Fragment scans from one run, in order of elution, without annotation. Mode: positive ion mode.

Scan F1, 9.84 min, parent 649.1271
647.443  67; 646.416  36; 505.338  33; 467.311  34; 447.293  58; 435.257  62; 389.250  45; 377.218  63; 371.244  41; 313.200  32; 233.177  36; 175.136  87; 157.124  68; 117.094  100; 115.078  68; 99.082  36; 89.064  32; 87.047  64

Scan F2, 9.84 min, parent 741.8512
739.491  42; 727.151  23; 696.474  23; 688.120  33; 687.784  27; 687.448  37; 563.363  27; 447.289  24; 233.177  23; 177.115  22; 175.136  63; 157.126  34; 133.089  43; 117.094  100; 115.079  39; 108.089  21; 99.084  39; 87.048  40

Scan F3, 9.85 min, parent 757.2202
583.395  41; 563.375  35; 554.372  57; 525.855  47; 525.354  66; 505.335  41; 496.832  41; 496.332  100; 467.812  47; 467.314  88; 447.294  80; 438.792  56; 438.290  97; 409.267  98; 389.253  53; 380.245  57; 175.136  48; 117.094  64

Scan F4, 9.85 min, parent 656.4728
654.434  43; 654.176  31; 654.100  54; 653.932  62; 653.762  39; 653.676  89; 653.427  100; 505.330  34; 490.312  36; 461.298  45; 447.293  46; 432.267  53; 403.255  33; 389.253  40; 374.229  38; 175.133  46; 133.090  36; 117.095  63

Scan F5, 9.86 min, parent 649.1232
647.450  97; 621.415  41; 563.378  43; 505.333  62; 447.296  100; 410.257  32; 389.255  64; 380.246  37; 313.199  42; 233.179  32; 175.136  60; 157.124  52; 133.090  49; 117.094  59; 115.078  49; 108.088  69; 99.083  47; 87.048  43

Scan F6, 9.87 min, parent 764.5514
741.824  88; 741.492  70; 737.505  90; 712.480  70; 712.144  73; 679.458  71; 621.419  59; 554.373  78; 525.350  100; 496.329  97; 467.813  58; 467.310  71; 447.295  63; 438.290  100; 409.267  87; 389.253  71; 175.136  64; 117.094  82

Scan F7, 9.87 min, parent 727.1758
725.490  42; 725.449  44; 724.475  75; 723.471  45; 685.715  49; 685.216  50; 684.961  74; 673.112  84; 672.778  58; 497.317  47; 483.306  50; 447.293  57; 233.177  47; 175.135  59; 157.126  68; 133.089  64; 117.093  100; 99.084  54

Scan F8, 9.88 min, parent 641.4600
639.417  100; 639.090  59; 638.754  64; 638.664  38; 638.416  54; 637.938  78; 526.340  38; 505.336  46; 447.294  78; 446.288  37; 439.285  38; 410.759  38; 410.263  48; 409.268  65; 389.250  70; 175.134  38; 117.095  95; 99.084  41

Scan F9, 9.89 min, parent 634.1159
632.405  30; 632.160  51; 631.914  87; 631.662  100; 631.414  94; 563.377  25; 505.336  21; 447.293  28; 391.232  27; 389.253  36; 233.177  19; 175.136  40; 157.125  20; 117.095  43; 115.079  20; 108.089  29; 99.084  27; 87.048  21

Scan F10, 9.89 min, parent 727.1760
725.500  49; 724.485  100; 723.492  75; 712.139  66; 683.436  48; 673.455  53; 672.790  57; 483.307  54; 447.286  50; 233.176  74; 177.115  51; 175.137  75; 157.126  65; 133.090  68; 117.095  97; 115.080  57; 99.084  84; 87.048  77

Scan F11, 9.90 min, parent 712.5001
710.975  58; 710.727  100; 710.474  76; 710.233  25; 709.982  23; 709.784  28; 709.470  46; 674.463  27; 673.955  22; 658.097  39; 463.296  22; 233.180  24; 175.134  42; 157.124  41; 133.092  28; 117.096  43; 115.078  26; 87.047  23

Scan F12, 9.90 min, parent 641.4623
639.419  73; 639.084  54; 638.902  70; 638.666  82; 638.414  53; 638.177  64; 637.932  86; 505.335  61; 468.301  67; 447.293  100; 439.280  66; 438.289  69; 410.258  63; 389.251  85; 380.244  60; 351.224  60; 233.175  56; 117.095  75

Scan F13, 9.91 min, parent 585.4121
583.886  100; 583.404  100

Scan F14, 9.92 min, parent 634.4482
632.421  29; 632.159  33; 631.911  100; 631.662  100; 631.412  64; 565.361  23; 563.375  27; 505.339  39; 447.295  56; 389.249  46; 371.243  21; 347.208  20; 313.200  25; 175.136  28; 117.095  39; 115.079  25; 108.089  26; 99.084  24

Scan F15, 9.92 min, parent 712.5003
710.978  76; 710.730  100; 710.477  78; 710.434  32; 710.229  32; 709.468  22; 697.802  20; 679.449  20; 658.431  25; 621.423  21; 446.289  21; 389.250  23; 175.136  36; 157.128  37; 133.087  25; 117.095  44; 115.080  20; 99.084  32

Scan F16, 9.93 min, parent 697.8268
696.218  100; 695.967  77; 695.724  35; 695.476  27; 695.226  21; 695.126  17; 694.977  13; 694.784  17; 477.310  10; 410.755  10; 389.246  13; 233.178  9; 177.117  13; 175.135  14; 133.090  25; 117.096  19; 115.079  9; 108.089  11

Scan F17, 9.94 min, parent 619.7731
617.413  45; 616.898  51; 616.417  54; 563.376  39; 558.019  32; 540.003  100; 505.336  71; 477.994  34; 475.996  32; 447.292  60; 405.248  56; 389.257  35; 175.135  36; 157.126  45; 117.094  71; 115.082  31; 108.088  38; 99.085  37

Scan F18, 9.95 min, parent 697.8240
696.219  99; 695.973  100; 695.727  36; 695.477  36; 695.236  15; 681.450  14; 679.459  15; 496.334  9; 483.307  10; 447.292  19; 419.265  13; 233.177  19; 175.136  20; 157.119  10; 133.090  18; 117.093  19; 99.084  14; 87.049  16

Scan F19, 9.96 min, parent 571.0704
563.376  62; 447.290  94; 331.213  100; 204.067  59

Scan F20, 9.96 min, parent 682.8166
680.461  27; 679.943  32; 679.696  82; 679.448  100; 679.190  97; 621.415  18; 505.332  18; 496.331  15; 489.319  17; 463.292  14; 447.299  17; 389.251  21; 175.137  17; 157.125  19; 133.089  17; 117.095  34; 108.089  20; 87.048  16

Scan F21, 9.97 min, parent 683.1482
680.445  60; 679.949  52; 679.698  74; 679.455  86; 668.442  46; 651.431  49; 447.290  50; 446.290  44; 389.259  50; 233.175  42; 186.127  44; 175.135  67; 157.126  53; 117.094  100; 115.080  48; 108.089  50; 99.086  49; 81.035  41

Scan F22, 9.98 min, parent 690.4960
688.451  73; 688.122  71; 687.787  62; 687.448  100; 668.451  49; 668.120  41; 634.432  60; 634.098  66; 505.331  43; 483.304  46; 454.283  46; 447.297  58; 389.255  42; 367.221  36; 175.136  83; 133.088  44; 117.094  65; 115.081  47

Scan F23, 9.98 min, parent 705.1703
703.132  42; 702.797  42; 702.470  49; 702.123  44; 701.785  30; 683.461  64; 683.126  100; 682.797  94; 505.322  48; 476.799  32; 476.298  37; 447.292  44; 418.261  28; 407.225  29; 389.252  66; 349.184  37; 175.136  33; 117.095  65

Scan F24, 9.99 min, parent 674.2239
672.415  51; 672.096  65; 657.181  51; 649.115  43; 619.757  46; 619.417  77; 519.331  49; 505.345  50; 463.287  45; 461.294  44; 424.278  45; 409.270  57; 403.249  44; 389.255  68; 233.176  85; 175.136  69; 133.089  67; 117.094  100

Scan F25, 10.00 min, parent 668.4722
666.450  37; 666.206  76; 665.441  47; 657.425  37; 634.430  42; 563.376  53; 447.293  44; 424.276  37; 419.261  44; 409.267  46; 377.217  49; 175.135  85; 157.126  65; 133.088  48; 117.095  100; 99.082  61; 89.064  41; 87.048  64

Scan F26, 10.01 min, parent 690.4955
688.125  61; 687.453  75; 668.785  58; 668.454  100; 668.115  67; 512.327  70; 505.332  60; 467.312  58; 454.281  58; 447.292  80; 438.290  63; 389.251  59; 367.226  56; 363.206  56; 186.127  66; 175.135  76; 117.095  84; 115.078  54

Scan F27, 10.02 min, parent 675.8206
674.207  100; 673.954  63; 673.774  8; 673.714  10; 673.456  16; 673.113  9; 672.776  6; 619.412  5; 505.337  7; 461.291  8; 447.294  7; 433.275  5; 432.273  6; 409.270  6; 389.254  6; 377.217  6; 175.136  10; 117.093  9

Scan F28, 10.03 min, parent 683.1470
680.716  48; 680.463  57; 679.450  66; 621.413  38; 563.369  41; 505.336  66; 490.314  47; 447.292  95; 432.273  46; 389.250  100; 313.201  46; 175.135  73; 157.125  42; 117.094  100; 115.079  41; 99.084  42; 89.062  44; 87.048  43

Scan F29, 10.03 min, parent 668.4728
666.456  53; 665.442  43; 563.374  41; 505.332  47; 497.317  41; 468.304  37; 447.294  67; 410.257  38; 389.249  39; 371.238  46; 313.202  36; 233.178  49; 175.135  52; 157.125  36; 117.095  100; 115.079  52; 108.088  60; 87.048  56

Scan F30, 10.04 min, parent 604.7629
601.525  57; 563.371  53; 518.841  40; 505.338  82; 488.319  40; 460.298  57; 447.289  79; 438.283  38; 433.277  73; 389.248  88; 373.742  40; 371.241  43; 186.125  57; 175.135  86; 117.094  86; 115.079  45; 108.090  100; 107.969  43

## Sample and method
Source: Mus musculus
Instrument: impact
Preparation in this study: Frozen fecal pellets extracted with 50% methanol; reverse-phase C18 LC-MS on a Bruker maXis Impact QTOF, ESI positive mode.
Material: feces
Latitude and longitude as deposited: 32.84 N, 117.26 W
Treatment: Trypanosoma cruzi infection (CL+Luc)
Infection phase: pre
Health: Chagas disease (infected)
Time: day 0 post-infection
Method: LC-MS C18 positive ESI, maXis Impact
Extract: 50% methanol
